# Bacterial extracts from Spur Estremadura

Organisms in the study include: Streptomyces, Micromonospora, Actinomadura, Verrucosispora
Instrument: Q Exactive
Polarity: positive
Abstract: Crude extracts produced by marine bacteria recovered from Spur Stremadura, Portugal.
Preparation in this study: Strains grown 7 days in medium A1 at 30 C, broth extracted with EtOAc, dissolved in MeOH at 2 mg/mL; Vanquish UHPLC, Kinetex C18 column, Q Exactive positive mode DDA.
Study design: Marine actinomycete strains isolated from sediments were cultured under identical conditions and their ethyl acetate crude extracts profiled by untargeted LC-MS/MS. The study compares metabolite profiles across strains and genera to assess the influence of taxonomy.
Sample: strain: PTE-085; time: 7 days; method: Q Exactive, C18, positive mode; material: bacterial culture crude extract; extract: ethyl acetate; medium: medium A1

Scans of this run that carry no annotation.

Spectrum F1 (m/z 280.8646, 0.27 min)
113.963:11%,
141.958:6%,
163.940:16%,
179.880:5%,
180.888:27%,
181.950:9%,
190.872:5%,
197.891:27%,
208.883:95%,
209.884:21%,
213.886:5%,
215.901:12%,
225.885:8%,
226.893:100%,
227.879:9%,
227.895:18%,
235.870:6%,
237.909:6%,
245.892:4%,
251.885:7%,
252.897:11%,
253.880:38%,
254.888:5%,
255.876:15%,
257.872:35%,
263.900:9%,
275.882:9%,
280.867:25%

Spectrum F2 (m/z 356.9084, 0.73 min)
90.977:100%,
97.028:1%,
106.951:7%,
152.958:4%,
220.093:2%,
220.934:79%,
287.885:12%,
288.891:3%,
288.922:40%,
305.898:2%

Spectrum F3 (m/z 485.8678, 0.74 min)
90.977:100%,
158.964:56%,
226.952:18%,
306.776:2%,
306.811:4%,
306.840:3%,
389.837:2%,
449.835:1%,
468.274:1%

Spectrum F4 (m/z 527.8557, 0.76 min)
75.874:3%,
90.977:100%,
96.009:3%,
117.117:3%,
158.964:55%,
226.951:41%,
255.905:43%,
306.781:6%,
306.812:9%,
306.842:8%,
323.891:5%,
354.381:3%,
463.100:4%

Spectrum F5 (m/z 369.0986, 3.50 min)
90.977:10%,
153.066:2%,
154.074:3%,
156.982:1%,
158.964:2%,
210.009:13%,
226.004:10%,
228.020:4%,
239.012:1%,
253.998:100%,
255.979:2%,
267.006:2%,
272.009:11%,
282.067:3%,
285.015:1%,
295.025:2%,
296.046:2%,
306.787:3%,
306.820:2%,
310.060:2%,
328.071:8%,
346.081:5%

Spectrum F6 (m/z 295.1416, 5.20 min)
80.948:2%,
82.946:3%,
90.977:96%,
158.964:22%,
180.851:2%,
216.941:2%,
225.915:11%,
226.951:5%,
227.124:5%,
253.882:3%,
253.910:5%,
271.846:3%,
295.141:100%

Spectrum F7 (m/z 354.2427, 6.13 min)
79.055:17%,
105.070:11%,
107.086:71%,
114.092:13%,
119.086:32%,
124.112:20%,
133.101:11%,
142.122:17%,
157.101:29%,
166.122:12%,
169.101:26%,
171.117:40%,
183.117:35%,
184.133:13%,
185.133:11%,
193.101:12%,
195.117:32%,
197.132:43%,
207.116:21%,
209.133:44%,
221.133:52%,
223.148:31%,
235.148:32%,
249.163:15%,
262.171:11%,
277.195:100%,
294.222:13%,
306.775:15%

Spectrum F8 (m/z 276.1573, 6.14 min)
87.045:8%,
90.977:4%,
127.059:3%,
146.855:4%,
152.947:14%,
170.958:13%,
181.916:5%,
211.927:21%,
229.938:9%,
234.943:4%,
276.157:100%

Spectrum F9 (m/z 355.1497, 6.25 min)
77.966:8%,
77.969:59%,
90.977:10%,
117.005:6%,
179.086:9%,
180.016:11%,
181.024:18%,
199.071:7%,
267.097:29%,
281.075:8%,
308.900:25%,
309.142:6%,
323.157:30%,
337.140:7%,
337.180:7%,
355.149:100%

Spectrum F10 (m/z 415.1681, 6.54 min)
81.070:2%,
105.071:2%,
119.079:2%,
119.086:10%,
133.065:21%,
149.060:3%,
165.089:2%,
179.070:3%,
183.065:2%,
199.775:2%,
225.075:4%,
275.073:3%,
281.140:3%,
291.104:6%,
301.055:2%,
305.085:3%,
307.135:3%,
319.063:7%,
321.114:8%,
333.112:3%,
335.094:22%,
347.135:2%,
351.125:100%,
374.142:17%

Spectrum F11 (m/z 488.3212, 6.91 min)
105.070:2%,
107.086:1%,
133.065:8%,
135.081:2%,
151.075:6%,
161.060:18%,
163.075:2%,
179.070:19%,
189.054:10%,
197.081:9%,
207.065:26%,
225.076:100%,
243.087:2%,
267.086:1%,
281.138:10%,
295.117:1%,
299.149:7%,
411.275:3%,
447.346:1%

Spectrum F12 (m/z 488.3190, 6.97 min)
90.977:3%,
133.065:10%,
151.075:9%,
161.060:21%,
163.076:4%,
179.070:22%,
189.055:8%,
197.081:13%,
207.065:25%,
211.059:3%,
216.924:4%,
225.054:5%,
225.076:100%,
243.087:3%,
281.137:11%,
299.149:7%,
411.275:4%,
447.343:4%,
479.226:3%

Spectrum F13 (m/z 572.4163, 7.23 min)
117.029:3%,
133.065:4%,
151.075:4%,
161.060:9%,
179.070:14%,
189.055:5%,
197.081:9%,
207.066:21%,
225.075:100%,
238.107:4%,
243.086:20%,
284.147:4%,
306.684:6%,
306.713:5%,
473.302:3%,
512.358:8%

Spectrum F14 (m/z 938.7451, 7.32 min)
85.102:12%,
99.117:3%,
141.164:4%,
149.023:100%,
167.034:28%,
307.189:6%,
447.346:4%

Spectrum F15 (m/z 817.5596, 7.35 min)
83.071:2%,
101.111:2%,
171.005:2%,
184.985:2%,
187.139:1%,
189.015:5%,
193.849:2%,
329.172:12%,
371.219:58%,
469.328:100%,
511.949:2%,
524.226:2%,
543.744:2%,
775.590:2%,
781.545:2%

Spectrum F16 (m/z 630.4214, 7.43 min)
121.102:3%,
131.085:5%,
159.080:8%,
161.096:8%,
163.076:3%,
177.091:9%,
181.087:3%,
187.075:18%,
189.090:7%,
205.086:40%,
209.081:24%,
215.071:3%,
223.097:16%,
233.081:35%,
251.091:100%,
269.102:98%,
306.675:7%,
306.704:5%,
307.121:3%,
307.154:9%,
311.113:5%,
323.843:3%,
325.164:47%,
381.227:13%

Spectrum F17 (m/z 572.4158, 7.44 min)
103.871:3%,
111.139:3%,
114.045:4%,
117.070:3%,
143.962:3%,
149.060:16%,
151.076:7%,
161.060:9%,
179.070:11%,
183.066:9%,
189.054:6%,
193.051:5%,
197.081:14%,
207.065:26%,
221.044:12%,
225.076:100%,
239.055:30%,
253.109:4%,
257.065:5%,
281.138:35%,
295.117:5%,
313.128:4%,
355.210:10%,
411.272:4%,
540.375:11%

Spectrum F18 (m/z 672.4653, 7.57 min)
79.106:2%,
111.102:2%,
117.070:2%,
121.064:3%,
143.085:3%,
159.080:5%,
161.096:10%,
171.080:2%,
187.074:11%,
189.090:24%,
191.070:5%,
205.085:12%,
207.102:36%,
215.070:8%,
217.086:12%,
223.096:3%,
233.080:28%,
235.097:35%,
251.090:13%,
261.075:21%,
269.103:3%,
279.086:84%,
297.097:100%,
305.053:3%,
335.147:2%,
353.160:28%,
409.220:3%,
613.993:3%

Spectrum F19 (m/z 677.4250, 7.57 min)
101.093:3%,
143.136:3%,
177.978:2%,
207.102:3%,
233.082:3%,
292.155:4%,
297.099:4%,
306.689:7%,
393.152:7%,
505.279:22%,
565.297:7%,
617.402:24%,
677.423:100%

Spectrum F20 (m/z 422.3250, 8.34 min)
85.102:57%,
86.105:37%,
87.108:8%,
127.148:3%,
128.151:3%,
149.023:80%,
150.027:100%,
151.028:86%,
152.031:30%,
167.034:2%,
168.037:3%,
169.039:3%

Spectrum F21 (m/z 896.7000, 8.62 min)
85.102:29%,
149.023:100%,
167.034:9%,
216.924:6%,
275.162:9%,
293.175:8%,
298.788:5%,
433.332:6%,
888.744:5%

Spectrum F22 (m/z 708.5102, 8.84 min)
138.883:5%,
142.142:4%,
200.953:5%,
327.079:6%,
383.139:27%,
439.203:49%,
470.550:5%,
495.199:8%,
495.265:100%,
495.330:3%,
551.327:58%,
607.391:61%,
663.453:51%,
685.796:5%

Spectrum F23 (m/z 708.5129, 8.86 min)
174.953:8%,
179.805:5%,
200.952:9%,
232.912:7%,
300.900:6%,
306.687:11%,
306.716:5%,
312.850:6%,
327.076:12%,
345.831:6%,
383.139:21%,
439.204:55%,
495.200:7%,
495.266:100%,
506.231:6%,
551.327:52%,
607.389:50%,
641.606:6%,
663.452:48%
